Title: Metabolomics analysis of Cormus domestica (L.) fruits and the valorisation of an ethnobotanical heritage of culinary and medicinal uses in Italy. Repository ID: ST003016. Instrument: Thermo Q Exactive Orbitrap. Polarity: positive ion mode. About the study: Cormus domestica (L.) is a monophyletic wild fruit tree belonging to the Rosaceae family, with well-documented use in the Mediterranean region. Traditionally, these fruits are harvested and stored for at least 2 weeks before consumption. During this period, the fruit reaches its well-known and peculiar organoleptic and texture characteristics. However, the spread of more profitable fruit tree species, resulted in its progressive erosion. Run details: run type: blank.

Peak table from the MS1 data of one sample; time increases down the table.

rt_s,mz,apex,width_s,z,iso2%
569,271.2199,1.2e6,3,-,-
569,204.1415,4.6e5,10,-,-
570,295.1666,1.2e6,3,-,-
570,315.1562,9.7e5,3,-,-
570,341.2659,3.1e5,11,-,-
570,351.2499,2.7e5,5,-,-
570,567.3050,3.7e5,2,-,-
570,683.3180,3.2e5,2,-,-
570,613.2766,2.7e5,2,-,-
570,273.1587,2.6e5,1,-,-
570,413.2866,3.6e5,3,-,-
570,151.0752,3.2e5,28,-,-
570,129.0543,2.7e5,4,-,-
570,275.2578,2.6e5,5,-,-
571,559.3233,7.3e5,2,1,-
571,337.2347,5.3e5,3,-,-
571,195.0654,3.1e5,5,-,-
571,307.1880,2.7e5,7,-,-
571,165.0911,2.6e5,6,-,-
571,369.1280,2.3e6,3,1,-
571,288.2531,1.4e6,3,1,-
571,258.2789,1.1e6,3,-,-
571,395.1375,9.3e5,3,-,-
571,389.0742,6.9e5,2,-,-
571,75.2841,6.5e5,3,-,-
571,347.1333,5.4e5,2,-,-
571,195.0174,5.2e5,312,-,-
571,379.1597,5.0e5,2,-,-
571,588.3865,4.8e5,2,-,-
571,381.0839,3.7e5,2,-,-
571,261.2209,3.4e5,2,-,-
571,437.1147,2.9e5,1,-,-
571,305.1574,2.6e5,4,-,-
571,121.0282,1.3e6,3,-,-
571,387.0774,1.2e6,2,-,-
571,352.2477,8.3e5,2,-,-
571,265.1770,8.1e5,3,-,-
571,407.2034,7.1e5,3,-,-
571,391.0728,4.3e5,2,-,-
571,379.0829,4.0e5,2,-,-
